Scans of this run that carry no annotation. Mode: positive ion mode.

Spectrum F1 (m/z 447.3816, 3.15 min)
59.0622/0.01
84.0871/0.01
162.9828/0.01
313.2042/0.11
326.1950/0.01
327.1963/0.01
327.2198/0.21
387.2425/0.05
405.2484/0.01
406.2335/0.02
411.2464/0.03
429.2663/0.01
447.3809/1.00

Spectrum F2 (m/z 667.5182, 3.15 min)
309.2102/0.25
323.2260/0.23
327.2229/0.01
341.2317/0.01
383.2460/0.03
607.4962/0.17
649.5188/0.01
665.4034/0.01
667.5170/1.00

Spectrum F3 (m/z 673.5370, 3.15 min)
315.2176/0.01
329.2422/1.00
367.2806/0.19
389.2631/0.04
613.4987/0.07
613.5247/0.02
631.5018/0.02
673.5338/0.51

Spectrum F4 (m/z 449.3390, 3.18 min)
59.0638/0.22
104.9887/0.08
315.2315/0.02
367.2840/0.72
389.2577/0.07
389.2710/0.03
449.3427/1.00

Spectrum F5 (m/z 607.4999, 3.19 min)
323.2281/1.00
400.3461/0.02
506.3618/0.02
547.2134/0.03
547.2662/0.02
547.2894/0.01
607.4976/0.71

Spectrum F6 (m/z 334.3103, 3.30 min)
57.0343/0.02
69.0754/0.02
75.0441/0.06
77.0382/0.03
79.0588/0.01
81.0712/0.03
83.0871/0.04
88.1127/0.04
91.0543/0.04
93.0714/0.03
95.0892/0.07
121.0990/0.03
170.1500/0.03
278.2500/0.02
317.2894/1.00
334.3070/0.87

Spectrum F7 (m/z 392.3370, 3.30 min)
57.0727/0.02
71.0873/0.04
113.1323/0.02
121.0274/0.02
149.0231/1.00
150.0263/0.54
167.0342/0.13
168.0391/0.06
204.1947/0.03
233.2002/0.01
234.2040/0.10
250.2017/0.03
261.1518/0.01
262.1537/0.02
271.9354/0.02
279.1582/0.04
280.1604/0.06

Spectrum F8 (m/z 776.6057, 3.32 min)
71.0861/0.01
113.1329/0.04
149.0227/0.34
167.0361/0.14
173.1297/0.02
175.1436/0.01
233.1973/0.03
244.1908/0.01
249.2342/0.01
261.1491/0.03
279.1567/0.11
391.2869/1.00
502.2198/0.03
591.3417/0.13
776.6133/0.09

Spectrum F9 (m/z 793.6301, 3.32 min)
81.0203/0.02
149.0240/0.02
164.1035/0.02
167.0343/0.01
192.1351/0.01
220.1669/0.06
221.1754/0.43
222.1858/0.03
228.1999/0.02
236.1616/0.03
244.1794/0.02
248.1720/0.02
249.1718/0.05
250.1776/0.34
266.1710/0.13
294.1709/0.05
334.3099/0.02
362.3029/0.17
391.2816/0.10
403.3510/0.03
408.3068/1.00
413.2625/0.01
689.4915/0.02
733.4606/0.01
776.6033/0.09
776.6373/0.02
793.6260/0.75

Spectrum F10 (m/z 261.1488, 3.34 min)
54.9895/0.05
98.9752/1.00
99.9798/0.18
140.0051/0.15
141.0005/0.18
141.0242/0.09
141.0447/0.30
159.0294/0.09
160.0002/0.23
160.0386/0.21
160.0586/0.09
200.0278/0.08
201.0552/0.08
201.0685/0.33

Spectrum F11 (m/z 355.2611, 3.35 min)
55.0597/0.04
59.0669/0.04
123.1175/0.03
152.0623/0.05
190.9147/0.04
216.8945/0.08
295.1967/0.11
355.2616/1.00

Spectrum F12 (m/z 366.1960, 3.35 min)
88.1147/0.34
201.0371/0.03
201.0498/0.08
279.0932/1.00

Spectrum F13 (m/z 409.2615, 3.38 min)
59.0751/0.02
71.0884/0.04
81.0233/0.01
94.0293/0.02
113.0614/0.01
113.1333/0.03
114.1377/0.01
122.0353/0.02
149.0237/1.00
150.0285/0.45
150.0497/0.02
167.0357/0.11
168.0271/0.01
168.0405/0.06
168.0513/0.01
221.1694/0.02
222.1787/0.04
250.1767/0.03
251.1797/0.08
262.1426/0.03
262.1543/0.01
279.1595/0.05
280.1609/0.07
324.2158/0.01
346.9342/0.02
347.0341/0.01
349.0511/0.02
349.0775/0.03
349.2394/0.93
351.2035/0.01
363.3104/0.10
392.2900/0.98

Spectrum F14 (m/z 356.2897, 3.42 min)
88.1127/0.15
100.1100/0.11
121.0655/0.18
165.0861/0.14
227.1251/1.00
253.1455/0.08
339.1954/0.20
339.3254/0.49

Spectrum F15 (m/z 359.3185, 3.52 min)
57.0733/0.06
69.0752/0.02
83.0861/0.03
85.1010/0.02
95.0838/0.01
95.0937/0.02
97.1017/0.05
98.9764/0.03
100.1145/0.02
109.1002/0.03
111.1199/0.02
123.1172/0.02
165.0589/0.02
189.0951/0.04
215.0179/0.03
240.9860/0.07
255.0613/0.02
267.2645/0.18
267.2809/0.02
272.1647/0.01
285.2912/0.10
298.9500/0.08
306.0702/0.04
341.3069/1.00
341.3338/0.03
342.0755/0.03
342.0974/0.43
342.1339/0.03
342.1783/0.05
359.3146/0.36

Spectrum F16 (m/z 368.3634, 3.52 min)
59.0628/1.00
69.0713/0.02
71.0888/0.02
84.0834/0.03
88.1110/0.05
88.1197/0.05
101.0607/0.02
102.0967/0.04
102.1339/0.01
137.0893/0.03
186.0776/0.03
197.1324/0.07
198.1295/0.02
198.1434/0.02
243.1355/0.02
281.0987/0.06
281.2031/0.03
284.1968/0.04
308.1615/0.02
310.1854/0.03
310.3130/0.10
326.1697/0.04
326.3189/0.03
351.2188/0.03
351.2344/0.02
351.2503/0.02
368.3665/0.54

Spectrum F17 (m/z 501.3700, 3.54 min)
59.0628/0.15
88.1144/0.02
143.0494/0.01
257.1144/0.02
323.2411/0.01
374.9687/0.02
375.9674/0.03
413.2601/0.03
413.2740/0.01
441.2023/0.05
441.2929/0.10
441.3354/0.01
441.3502/0.01
448.4190/0.01
484.3446/0.01
501.3695/1.00

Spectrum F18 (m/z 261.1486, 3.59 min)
71.9560/0.02
83.0068/0.04
98.9768/1.00
99.9804/0.26
140.0015/0.18
141.0009/0.08
141.0065/0.06
141.0390/0.14
158.9977/0.12
159.0315/0.18
159.0399/0.09
159.9664/0.03
160.0000/0.04
160.0394/0.25
200.0545/0.07
200.0645/0.03
201.0569/0.13
201.0669/0.10
219.0917/0.10
220.0559/0.21

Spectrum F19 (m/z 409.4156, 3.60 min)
57.0709/0.01
58.0763/0.01
71.0864/0.03
71.0993/0.01
83.0868/0.02
100.1130/0.12
113.1345/0.03
114.1352/0.03
122.0346/0.02
149.0221/1.00
150.0268/0.52
167.0338/0.11
168.0362/0.09
199.0536/0.01
261.1450/0.04
262.1399/0.02
262.1518/0.03
279.1613/0.05
280.1614/0.06
349.2658/0.04
349.3314/0.03
391.2781/0.04
392.2889/0.78
409.4211/0.13

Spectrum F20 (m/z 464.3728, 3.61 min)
73.0484/0.01
74.0986/0.34
88.1152/0.02
149.0271/0.02
171.1424/0.06
223.0685/0.03
341.0270/0.20
343.0160/0.04
363.2807/0.04
423.3296/0.08
429.0859/0.23
429.1032/0.03
447.1100/0.08
447.2980/0.07
464.3789/1.00

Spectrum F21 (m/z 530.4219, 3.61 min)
88.0781/0.07
88.1139/1.00
89.0753/0.02
140.1178/0.06
470.3059/0.07
489.2733/0.06

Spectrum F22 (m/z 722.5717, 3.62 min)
413.2676/1.00
413.3066/0.02
705.4422/0.01
722.5645/0.17

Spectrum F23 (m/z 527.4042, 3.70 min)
59.0660/0.06
100.1175/0.10
102.1280/0.02
325.1463/0.07
363.2194/0.03
365.1042/0.06
413.2647/0.03
414.2795/0.12
467.9122/0.04
492.4284/0.06
492.4566/0.06
509.3767/0.09
510.3886/0.07
510.4173/0.07
518.8969/0.07
525.6583/0.04
527.4007/1.00

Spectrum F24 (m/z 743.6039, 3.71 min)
88.1123/0.03
102.1263/0.02
184.0714/0.10
343.1833/0.01
353.1645/0.04
353.1950/0.11
353.2998/0.08
391.2864/0.05
413.2641/0.12
413.2786/0.05
415.2590/0.01
415.2785/0.02
478.3557/0.65
478.3829/0.20
518.7915/0.06
623.2798/0.05
623.3380/0.03
672.6776/0.03
683.3519/0.02
690.4951/0.02
708.5323/0.05
743.6093/1.00

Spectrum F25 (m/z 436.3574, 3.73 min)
57.0724/0.02
71.0874/0.03
84.0824/0.01
88.1132/0.01
100.1139/0.01
113.1329/0.05
121.0270/0.01
149.0238/0.91
164.1048/0.01
167.0348/0.15
261.1478/0.07
271.9756/0.01
278.2095/0.01
279.1610/0.16
315.9967/0.01
353.2154/0.02
376.2535/0.02
390.0387/0.02
391.2863/1.00
419.3190/0.02

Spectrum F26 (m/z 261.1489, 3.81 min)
54.9945/0.02
83.0009/0.01
88.1147/0.02
96.9582/0.05
98.9764/1.00
99.9811/0.30
140.0026/0.32
140.9836/0.03
141.0068/0.32
141.0327/0.03
141.0426/0.12
157.0521/0.05
158.9989/0.27
159.0286/0.25
159.9958/0.07
160.0370/0.46
201.0309/0.19
201.0621/0.33
220.0966/0.08
226.1652/0.06
243.1334/0.08

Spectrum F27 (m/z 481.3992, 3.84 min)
59.0612/0.01
59.0682/0.01
84.0774/0.01
88.1137/0.42
89.1175/0.16
90.1172/0.03
100.1107/0.01
102.1275/0.02
256.9630/0.04
256.9944/0.06
257.0082/0.04
282.0584/0.03
329.9612/0.05
361.0411/0.02
380.2335/0.04
380.2475/0.04
413.2810/0.05
421.1629/0.03
435.2900/0.12
440.2661/0.06
463.2738/0.03
464.4209/0.12
481.3967/1.00

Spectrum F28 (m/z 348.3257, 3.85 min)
86.1001/0.01
86.1093/0.03
88.1138/0.06
98.9883/0.19
100.1109/0.09
107.0669/0.07
112.0773/0.05
113.0600/0.29
176.9914/0.28
252.9963/0.03
313.2355/0.02
313.2805/0.06
330.9952/0.34
331.2762/0.02
331.3225/0.23
348.3265/1.00

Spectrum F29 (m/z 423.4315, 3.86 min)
59.0619/0.01
88.0771/0.06
88.1136/1.00
111.1282/0.01
138.0604/0.05
149.0176/0.13
163.1493/0.03
197.0820/0.02
240.1277/0.08
253.2489/0.06
294.1898/0.02
324.3269/0.19
332.3084/0.10
335.1408/0.07
338.1928/0.10
340.1866/0.23
340.2282/0.05
360.3097/0.10
363.2603/0.53
405.3594/0.19
405.3793/0.11
406.3461/0.13
406.3560/0.08
423.4305/0.68

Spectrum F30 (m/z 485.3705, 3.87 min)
59.0641/0.26
88.1125/0.03
215.0263/0.04
351.2582/0.03
365.2726/1.00
412.2782/0.09
425.2667/0.06
425.2914/0.09
468.3864/0.06
468.4307/0.08
485.3704/0.93

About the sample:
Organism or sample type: Mus musculus
Health: control
Enos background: +/+
Material: plasma
Genotype: db/m
Study: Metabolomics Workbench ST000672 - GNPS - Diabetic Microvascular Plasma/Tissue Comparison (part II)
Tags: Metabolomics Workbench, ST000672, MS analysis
